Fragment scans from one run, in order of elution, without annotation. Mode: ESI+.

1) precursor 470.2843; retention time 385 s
strong (>30%): 470.2845
medium (5-30%): 165.0882 467.2751 467.7794
weak (<5%): 121.0647 133.0833 144.0739 147.0760 177.1080 199.0918 217.1600 235.1721 287.1425 435.2448

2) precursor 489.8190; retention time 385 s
strong (>30%): 121.0634 133.0835 144.0739 147.0787 165.0853 166.0883 177.1093 191.1374 209.1177 235.1675 407.2096 477.2759
medium (5-30%): 188.1012 276.1147

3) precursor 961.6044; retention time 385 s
strong (>30%): 961.6044
weak (<5%): 133.0834 135.0833

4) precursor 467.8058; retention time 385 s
strong (>30%): 121.0632 133.0852 144.0724 147.0773 149.0959 177.1099 188.1016 191.1425 210.1162 305.2449 407.1991
medium (5-30%): 363.1714 435.2260

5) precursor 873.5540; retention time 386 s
strong (>30%): 873.5532
weak (<5%): 133.0837 199.0918 271.1493 305.2447 306.2518 419.2210 507.2739 611.3254

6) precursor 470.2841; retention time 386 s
strong (>30%): 470.2835
medium (5-30%): 121.0629 166.0871 467.7788
weak (<5%): 133.0836 191.1413 467.2754

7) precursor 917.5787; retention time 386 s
strong (>30%): 917.5792
weak (<5%): 133.0874

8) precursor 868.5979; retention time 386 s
strong (>30%): 121.0636 133.0845 147.0786 165.0887 177.1113 191.1401 205.1563 217.1568 219.1714 235.1671 261.2193 305.2455
medium (5-30%): 149.0950 209.1144

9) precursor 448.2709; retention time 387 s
strong (>30%): 448.2701
medium (5-30%): 121.0628 133.0885 271.1455 413.2317 445.2723 445.7683

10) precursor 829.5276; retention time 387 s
strong (>30%): 829.5279
weak (<5%): 133.0820 171.0585 177.1092 214.1151 235.1661 271.1494 287.1418 375.1952 551.3087

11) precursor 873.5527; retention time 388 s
strong (>30%): 873.5540
weak (<5%): 271.1531 435.2246

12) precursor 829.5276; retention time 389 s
strong (>30%): 829.5256
weak (<5%): 171.0650 177.1093

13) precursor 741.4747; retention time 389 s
strong (>30%): 741.4753
weak (<5%): 347.1696 463.2491

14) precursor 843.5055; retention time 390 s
strong (>30%): 843.5057
medium (5-30%): 785.4999
weak (<5%): 103.0379 184.0730 235.1680 786.5015 787.5078

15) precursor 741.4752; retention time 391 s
strong (>30%): 741.4755
weak (<5%): 171.0594 199.0925 271.1488 435.2218 463.2489

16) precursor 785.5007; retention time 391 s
strong (>30%): 785.5005
weak (<5%): 184.0723 199.0930 271.1525 287.1450

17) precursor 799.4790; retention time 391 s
strong (>30%): 799.4798
weak (<5%): 103.0385 741.4722 742.4792

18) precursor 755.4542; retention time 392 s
strong (>30%): 755.4536
weak (<5%): 103.0353 155.0677 185.0770 697.4448 698.4515

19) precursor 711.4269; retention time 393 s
strong (>30%): 711.4286
weak (<5%): 141.0130 271.1494 287.1422 306.2494 405.1646 433.2015 449.1952 599.5007 653.4216 654.4208

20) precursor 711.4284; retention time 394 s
strong (>30%): 711.4283
weak (<5%): 183.0954 229.0629 257.0983 271.1527 287.1422 337.2730 405.1782 599.4970 600.5035 653.4234 654.4247 709.4606

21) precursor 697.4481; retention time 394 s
strong (>30%): 697.4487

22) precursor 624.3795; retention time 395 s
strong (>30%): 622.0288 624.3795
medium (5-30%): 540.0057 565.3698
weak (<5%): 477.9893

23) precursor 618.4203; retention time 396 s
strong (>30%): 103.0380 121.0631 147.0657 165.0885 175.0947 191.1408 235.1671 540.0040
medium (5-30%): 131.0691 305.2457 461.2349 477.9861 531.3148 558.0128

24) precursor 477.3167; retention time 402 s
strong (>30%): 477.3175
weak (<5%): 389.2698

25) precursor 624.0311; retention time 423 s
strong (>30%): 622.0289
medium (5-30%): 477.9894 540.0062
weak (<5%): 475.9906 558.0126

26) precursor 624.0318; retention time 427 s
strong (>30%): 622.0286
medium (5-30%): 477.9883 540.0054 558.0132
weak (<5%): 475.9920

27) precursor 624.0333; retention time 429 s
strong (>30%): 622.0288
medium (5-30%): 477.9885 540.0045
weak (<5%): 558.0158

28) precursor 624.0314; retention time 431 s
strong (>30%): 622.0286
medium (5-30%): 393.9673 477.9876 540.0048 558.0153
weak (<5%): 413.9769 415.9700 455.9867 624.0291

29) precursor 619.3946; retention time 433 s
strong (>30%): 455.9873 477.9880 540.0042 558.0139
medium (5-30%): 289.9390 331.9528 351.9593 393.9678 413.9743 415.9767 416.9617 475.9934 507.3991 541.0099

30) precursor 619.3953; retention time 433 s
strong (>30%): 477.9885 540.0062 558.0159
medium (5-30%): 287.9469 289.9413 331.9518 393.9678 413.9751 415.9722 455.9857 457.9809 475.9914 507.4028 541.0077

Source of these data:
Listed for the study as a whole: Blanks, Standards, Soil
Preparation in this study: Extraction in 2:2:1 ethyl acetate:methanol:water, resuspended in 9:1 methanol:water with glycocholic acid; Agilent 1290 UHPLC C18 Kinetex column, Maxis QTOF, positive ESI, data-dependent MS/MS.
Material: soil
Study: 3D Nightshades Soils, Blanks, Standards
